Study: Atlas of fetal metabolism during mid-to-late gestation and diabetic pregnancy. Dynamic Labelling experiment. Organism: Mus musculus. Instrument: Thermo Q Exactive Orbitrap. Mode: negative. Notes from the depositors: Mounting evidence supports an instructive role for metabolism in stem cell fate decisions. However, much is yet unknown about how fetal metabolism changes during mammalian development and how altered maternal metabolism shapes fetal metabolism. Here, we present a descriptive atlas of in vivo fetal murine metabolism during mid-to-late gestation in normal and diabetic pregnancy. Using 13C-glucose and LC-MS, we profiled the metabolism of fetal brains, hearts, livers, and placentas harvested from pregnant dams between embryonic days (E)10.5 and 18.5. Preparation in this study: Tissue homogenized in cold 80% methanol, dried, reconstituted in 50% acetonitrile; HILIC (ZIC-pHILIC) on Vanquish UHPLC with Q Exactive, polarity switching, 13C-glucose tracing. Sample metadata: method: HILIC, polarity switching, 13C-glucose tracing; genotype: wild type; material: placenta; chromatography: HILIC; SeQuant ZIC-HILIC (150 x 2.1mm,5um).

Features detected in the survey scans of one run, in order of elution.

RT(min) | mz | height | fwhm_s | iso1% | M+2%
1.60 | 309.2788 | 5.4e5 | 12 | - | -
1.60 | 297.2787 | 4.5e5 | 12 | - | -
1.60 | 883.5313 | 4.3e5 | 12 | 41 | -
1.60 | 390.2671 | 3.6e5 | 12 | - | -
1.60 | 363.3258 | 3.6e5 | 12 | - | -
1.60 | 339.3252 | 3.2e5 | 12 | - | -
1.60 | 395.3880 | 2.9e5 | 12 | 25 | -
1.60 | 365.3408 | 2.9e5 | 12 | - | -
1.60 | 833.5158 | 2.9e5 | 12 | - | -
1.60 | 434.2355 | 2.7e5 | 12 | - | -
1.60 | 861.5462 | 2.7e5 | 12 | - | -
1.60 | 773.5302 | 2.3e5 | 12 | - | -
1.60 | 838.5575 | 2.1e5 | 12 | - | -
1.65 | 199.1691 | 3.2e6 | 12 | - | -
1.65 | 746.5104 | 1.3e6 | 12 | 49 | -
1.65 | 185.1533 | 9.0e5 | 12 | - | -
1.65 | 790.5367 | 8.9e5 | 12 | 43 | -
1.65 | 213.1848 | 8.2e5 | 12 | - | -
1.65 | 568.2656 | 7.8e5 | 9 | 32 | -
1.65 | 722.5109 | 7.5e5 | 9 | - | -
1.65 | 762.5051 | 7.0e5 | 9 | 46 | -
1.65 | 766.5365 | 6.5e5 | 9 | 46 | -
1.65 | 225.1848 | 3.5e5 | 12 | - | -
1.65 | 197.1534 | 3.2e5 | 12 | - | -
1.65 | 774.5406 | 2.9e5 | 17 | 67 | -
1.65 | 772.5244 | 2.9e5 | 12 | - | -
1.65 | 750.5407 | 2.2e5 | 12 | - | -
1.65 | 183.1376 | 1.9e5 | 9 | - | -
1.65 | 227.1647 | 1.8e5 | 15 | - | -
1.70 | 157.1219 | 4.9e6 | 11 | 10 | -
1.70 | 619.2865 | 1.6e6 | 12 | 36 | -
1.70 | 697.2888 | 1.6e6 | 12 | - | -
1.70 | 171.1376 | 1.1e6 | 12 | - | -
1.70 | 599.3182 | 8.8e5 | 9 | - | -
1.70 | 520.2659 | 3.5e5 | 9 | - | -
1.70 | 213.1485 | 3.1e5 | 12 | - | -
1.70 | 498.2872 | 2.7e5 | 11 | - | -
1.70 | 253.1435 | 2.6e5 | 11 | - | -
1.70 | 134.8932 | 2.5e5 | 21 | - | -
1.75 | 143.1063 | 3.2e6 | 11 | 9 | -
1.75 | 308.2950 | 2.1e6 | 8 | 17 | -
1.75 | 321.0427 | 1.8e6 | 8 | - | -
1.75 | 186.1122 | 1.1e6 | 12 | - | -
1.75 | 866.5525 | 1.0e6 | 18 | 60 | -
1.75 | 870.5837 | 8.3e5 | 27 | 53 | 23
1.75 | 868.5672 | 5.5e5 | 21 | 51 | -
1.75 | 336.3263 | 5.0e5 | 8 | - | -
1.75 | 310.3103 | 5.0e5 | 8 | - | -
1.75 | 173.1169 | 3.4e5 | 8 | - | -
1.75 | 698.5550 | 3.2e5 | 15 | 48 | -
1.75 | 239.0589 | 3.1e5 | 15 | - | -
1.75 | 233.1532 | 3.0e5 | 11 | - | -
1.75 | 155.1063 | 2.9e5 | 11 | - | -
1.75 | 894.5831 | 2.7e5 | 24 | 50 | -
1.75 | 536.5025 | 1.8e5 | 12 | - | -
1.79 | 280.2634 | 3.8e8 | 12 | 19 | 2
1.79 | 278.2481 | 4.6e7 | 12 | 19 | -
1.79 | 254.2480 | 2.3e7 | 12 | 16 | -
1.79 | 282.2790 | 1.2e7 | 12 | 18 | 2
1.79 | 292.2272 | 6.1e6 | 12 | 20 | -
1.79 | 205.1585 | 4.5e6 | 12 | 17 | -
1.79 | 296.2584 | 2.1e6 | 12 | 21 | -
1.79 | 842.5526 | 1.9e6 | 21 | 52 | -
1.79 | 242.1751 | 1.8e6 | 12 | 15 | -
1.79 | 818.5527 | 1.5e6 | 24 | 51 | -
1.79 | 480.3076 | 1.5e6 | 15 | 26 | -
1.79 | 199.0058 | 1.2e6 | 12 | - | -
1.79 | 294.2427 | 1.0e6 | 12 | - | -
1.79 | 524.2760 | 9.8e5 | 12 | 33 | -
1.79 | 324.2534 | 9.4e5 | 12 | - | -
1.79 | 361.2005 | 9.2e5 | 12 | - | -
1.79 | 70.0658 | 9.1e5 | 12 | - | -
1.79 | 276.2327 | 8.7e5 | 12 | - | -
1.79 | 310.2375 | 6.8e5 | 15 | - | -
1.79 | 500.2763 | 6.6e5 | 12 | - | -
1.79 | 462.2974 | 5.7e5 | 9 | - | -
1.79 | 223.0271 | 5.0e5 | 15 | - | -
1.79 | 243.1704 | 4.8e5 | 9 | - | -
1.79 | 792.5381 | 3.9e5 | 24 | 43 | -
1.79 | 464.3127 | 3.7e5 | 15 | - | -
1.79 | 308.2591 | 3.6e5 | 12 | - | -
1.79 | 840.5362 | 2.8e5 | 15 | - | -
1.79 | 211.1329 | 2.8e5 | 12 | - | -
1.79 | 148.9511 | 2.8e5 | 9 | - | -
1.79 | 290.2121 | 2.1e5 | 9 | - | -
1.79 | 163.0750 | 1.8e5 | 9 | - | -
1.84 | 314.2690 | 2.3e6 | 12 | - | -
1.84 | 436.2817 | 1.7e6 | 12 | - | -
1.84 | 312.2534 | 1.6e6 | 12 | - | -
1.84 | 763.5581 | 1.5e6 | 18 | 38 | 12
1.84 | 452.2766 | 1.5e6 | 12 | 22 | -
1.84 | 226.2164 | 1.4e6 | 12 | - | -
1.84 | 129.0906 | 1.2e6 | 12 | - | -
1.84 | 313.1186 | 1.1e6 | 12 | - | -
1.84 | 514.2820 | 8.9e5 | 9 | - | -
1.84 | 820.5676 | 6.9e5 | 27 | 51 | 16
1.84 | 846.5836 | 6.6e5 | 24 | 53 | 25
1.84 | 417.1541 | 5.4e5 | 9 | - | -
1.84 | 761.5427 | 5.0e5 | 15 | 49 | -
1.84 | 794.5526 | 4.0e5 | 24 | 42 | -
1.84 | 478.2921 | 3.2e5 | 12 | - | -
1.84 | 226.1803 | 3.1e5 | 12 | - | -
1.84 | 171.1012 | 2.3e5 | 15 | - | -
1.84 | 308.2221 | 2.2e5 | 12 | - | -
1.89 | 584.3547 | 1.0e7 | 12 | 30 | 6
1.89 | 437.2659 | 3.0e6 | 12 | 23 | -
1.89 | 604.3234 | 1.9e6 | 9 | 29 | -
1.89 | 628.3234 | 8.2e5 | 9 | - | -
1.89 | 165.0394 | 8.1e5 | 12 | - | -
1.89 | 463.2818 | 5.0e5 | 12 | - | -
1.89 | 522.3544 | 3.1e5 | 9 | - | -
1.94 | 556.3235 | 1.6e7 | 12 | 29 | 6
1.94 | 409.2347 | 6.1e6 | 12 | 21 | -
1.94 | 129.0543 | 5.4e6 | 12 | - | -
1.94 | 115.0750 | 3.3e6 | 12 | - | -
1.94 | 580.3235 | 2.9e6 | 12 | 29 | -
1.94 | 582.3396 | 1.6e6 | 12 | 31 | -
1.94 | 435.2503 | 1.5e6 | 12 | - | -
1.94 | 328.2482 | 9.6e5 | 12 | - | -
1.94 | 433.2345 | 9.0e5 | 12 | - | -
1.94 | 170.1172 | 6.7e5 | 24 | 9 | -
1.94 | 343.1901 | 6.5e5 | 12 | - | -
1.94 | 267.1131 | 6.1e5 | 9 | - | -
1.94 | 253.2164 | 5.2e5 | 12 | - | -
1.94 | 457.2338 | 4.5e5 | 12 | - | -
1.94 | 459.2489 | 3.8e5 | 12 | - | -
1.94 | 152.9942 | 2.3e5 | 12 | - | -
1.99 | 202.1073 | 1.2e6 | 9 | - | -
1.99 | 225.1848 | 9.4e5 | 12 | - | -
1.99 | 407.2788 | 8.9e5 | 12 | - | -
1.99 | 345.2058 | 7.6e5 | 12 | - | -
1.99 | 149.0593 | 3.6e5 | 9 | - | -
1.99 | 378.2401 | 3.1e5 | 9 | - | -
1.99 | 483.1145 | 2.1e5 | 15 | - | -
2.05 | 135.0437 | 3.1e6 | 9 | 8 | -
2.05 | 172.9901 | 2.2e6 | 13 | - | -
2.05 | 199.1691 | 6.7e5 | 9 | - | -
2.05 | 115.0386 | 4.8e5 | 13 | - | -
2.05 | 192.0654 | 3.3e5 | 16 | - | -
2.05 | 136.0390 | 2.5e5 | 13 | - | -
2.05 | 200.1280 | 2.1e5 | 13 | - | -
2.10 | 121.0281 | 1.2e7 | 16 | 7 | -
2.10 | 199.1440 | 2.0e6 | 10 | 9 | -
2.10 | 186.1123 | 1.4e6 | 13 | - | -
2.10 | 190.0531 | 1.3e6 | 10 | - | -
2.10 | 181.1333 | 9.0e5 | 10 | 11 | 11
2.10 | 178.0496 | 7.9e5 | 13 | - | -
2.10 | 117.0543 | 5.8e5 | 10 | - | -
2.10 | 187.1075 | 3.1e5 | 10 | - | -
2.10 | 188.0915 | 1.9e5 | 10 | - | -
2.15 | 116.9271 | 3.9e5 | 39 | - | -
2.15 | 170.9955 | 2.5e5 | 81 | - | -
2.15 | 139.0056 | 1.9e5 | 35 | - | -
2.21 | 228.9307 | 5.4e5 | 108 | - | -
2.21 | 162.9589 | 3.3e5 | 137 | - | -
2.21 | 334.8950 | 2.8e5 | 104 | - | -
2.21 | 400.8664 | 2.6e5 | 104 | - | -
2.21 | 294.9025 | 2.6e5 | 104 | - | -
2.21 | 140.9767 | 2.0e5 | 147 | - | -
2.26 | 183.0649 | 4.9e6 | 20 | 10 | 1
2.26 | 139.0750 | 7.2e5 | 20 | 8 | -
2.26 | 148.9995 | 6.0e5 | 16 | - | -
2.26 | 210.0066 | 4.3e5 | 23 | - | -
2.26 | 91.0206 | 1.9e5 | 19 | - | -
2.32 | 194.0116 | 3.0e5 | 26 | 6 | 4
2.42 | 134.0458 | 2.7e5 | 26 | 6 | -
2.59 | 83.0237 | 2.3e5 | 23 | - | -
2.59 | 125.0342 | 2.2e5 | 33 | 6 | -
2.70 | 204.0654 | 4.3e5 | 23 | 11 | -
2.70 | 121.0393 | 2.9e5 | 20 | 6 | -
2.91 | 212.0012 | 2.3e6 | 13 | 9 | -
2.91 | 87.0073 | 4.3e5 | 23 | 3 | -
2.97 | 189.0326 | 2.3e5 | 43 | - | -
3.02 | 218.1023 | 1.4e6 | 62 | 10 | 1
3.02 | 89.0229 | 5.7e5 | 10 | - | -
3.02 | 130.0495 | 1.9e5 | 39 | 5 | -
3.13 | 110.9743 | 1.8e5 | 13 | - | -
3.19 | 166.0167 | 2.4e6 | 26 | 4 | 4
3.24 | 196.0272 | 1.8e5 | 29 | - | -
3.29 | 111.0185 | 2.0e6 | 19 | 4 | 1
3.29 | 181.0493 | 1.0e6 | 23 | 9 | -
3.35 | 89.0229 | 8.6e7 | 10 | - | -
3.35 | 103.0386 | 1.2e6 | 36 | 4 | -
3.35 | 82.9527 | 5.1e5 | 13 | - | -
3.35 | 188.9380 | 3.6e5 | 137 | - | -
3.40 | 178.0166 | 3.5e5 | 29 | 9 | -
3.46 | 89.0258 | 8.4e5 | 23 | - | -
3.46 | 87.0074 | 5.9e5 | 26 | - | -
3.46 | 134.0457 | 5.6e5 | 33 | 7 | 4
3.46 | 89.0135 | 2.0e5 | 13 | - | -
3.46 | 160.0600 | 1.9e5 | 46 | - | -
3.51 | 89.0229 | 1.5e8 | 17 | 3 | 1
3.57 | 187.0406 | 6.3e6 | 23 | 6 | 1
3.57 | 186.0442 | 1.5e6 | 23 | 9 | 27
3.57 | 89.0197 | 8.9e5 | 23 | - | -
3.57 | 89.0178 | 1.9e5 | 23 | - | -
3.62 | 89.0230 | 1.3e8 | 13 | 4 | 1
3.62 | 221.0111 | 4.6e5 | 13 | - | -
3.73 | 177.0326 | 1.9e5 | 16 | - | -
3.78 | 152.0009 | 4.5e6 | 23 | 3 | 4
